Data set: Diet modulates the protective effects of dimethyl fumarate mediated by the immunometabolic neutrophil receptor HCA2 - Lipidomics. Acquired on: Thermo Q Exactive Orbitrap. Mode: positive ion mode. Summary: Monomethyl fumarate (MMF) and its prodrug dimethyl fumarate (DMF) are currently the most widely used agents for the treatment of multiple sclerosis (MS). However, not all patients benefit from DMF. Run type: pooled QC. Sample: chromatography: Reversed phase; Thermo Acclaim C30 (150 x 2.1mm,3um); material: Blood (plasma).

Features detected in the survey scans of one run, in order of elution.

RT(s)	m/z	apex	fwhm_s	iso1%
912	1027.631	1.9e5	10	47
912	787.731	1.7e5	14	48
912	562.520	1.6e5	10	-
912	670.635	1.4e5	9	-
912	1003.584	1.3e5	14	-
912	1095.620	1.3e5	16	70
914	867.610	2.0e5	16	63
914	1217.581	1.4e5	16	62
916	800.654	2.8e6	20	51
916	668.596	9.5e5	12	43
916	628.604	3.7e5	10	48
916	839.701	3.6e5	19	49
916	900.653	3.0e5	12	66
916	1619.331	1.8e5	7	106
916	646.614	1.7e5	10	44
916	1642.345	1.5e5	7	94
918	792.672	3.7e6	10	57
918	810.684	2.7e6	9	55
918	630.619	1.9e6	10	48
918	892.682	5.1e5	17	60
918	669.544	3.0e5	12	-
918	612.609	2.8e5	10	51
918	1036.627	1.7e5	12	51
918	890.623	1.5e5	14	-
919	1369.387	1.3e6	10	104
919	1368.387	9.3e5	10	-
919	680.584	2.9e5	12	41
921	685.538	4.5e5	10	43
928	529.463	3.8e6	10	39
928	671.524	3.0e6	10	48
928	666.568	1.9e6	10	44
928	569.455	1.2e6	10	38
928	545.458	7.3e5	10	55
928	758.608	6.1e5	12	58
928	473.400	5.8e5	10	34
928	555.582	3.8e5	10	39
928	687.498	3.0e5	10	42
928	694.599	2.7e5	10	53
928	780.590	1.7e5	10	42
928	707.595	1.4e5	7	63
930	766.657	2.2e6	12	50
930	784.668	1.9e6	12	52
930	604.604	9.1e5	12	42
930	642.582	2.0e5	10	47
930	617.588	1.9e5	12	47
930	874.634	1.8e5	8	41
930	586.593	1.5e5	10	41
930	802.573	1.2e5	12	44
933	669.620	2.4e5	13	50
933	654.640	1.7e5	10	35
933	970.727	1.2e5	10	51
935	866.664	9.8e5	16	63
935	562.520	2.4e5	9	34
935	948.286	1.7e5	10	84
935	947.288	1.5e5	8	-
935	888.646	1.2e5	17	49
936	868.680	7.0e5	22	50
936	850.669	5.7e5	19	-
936	1040.634	1.2e5	17	59
938	837.680	7.6e5	15	64
938	905.667	2.1e5	15	44
938	567.475	1.9e5	12	40
938	642.566	1.2e5	9	-
939	815.697	4.0e6	13	39
939	685.437	9.3e5	9	41
939	647.518	4.0e5	12	42
939	647.415	1.7e5	10	41
939	701.410	1.7e5	9	53
941	551.444	3.2e5	8	37
941	851.673	3.1e5	20	-
941	935.733	2.4e5	12	59
941	685.553	2.1e5	48	38
941	731.580	1.3e5	18	-
942	1079.900	7.0e5	8	75
942	1608.355	1.4e5	6	103
942	1057.918	1.2e5	7	89
943	1498.940	1.8e5	10	98
943	1355.835	1.6e5	12	97
943	1520.920	1.3e5	9	90
945	750.408	2.7e5	12	44
946	688.624	6.4e5	12	49
948	593.601	9.0e5	11	39
948	615.583	5.9e5	9	40
948	666.642	4.6e5	9	46
948	808.625	1.5e5	20	34
949	842.667	1.2e6	18	52
949	827.705	1.1e6	17	55
949	789.687	5.4e5	15	44
949	752.623	4.1e5	9	-
949	849.687	2.4e5	17	-
949	757.578	1.5e5	9	-
949	864.649	1.2e5	20	55
951	832.668	3.3e5	11	52
952	656.599	2.4e5	9	43
955	619.605	2.5e5	14	48
957	662.609	7.7e5	9	43
959	640.626	5.2e5	11	46
962	684.652	2.4e5	11	45
962	820.665	2.3e5	11	-
962	846.707	1.6e5	11	60
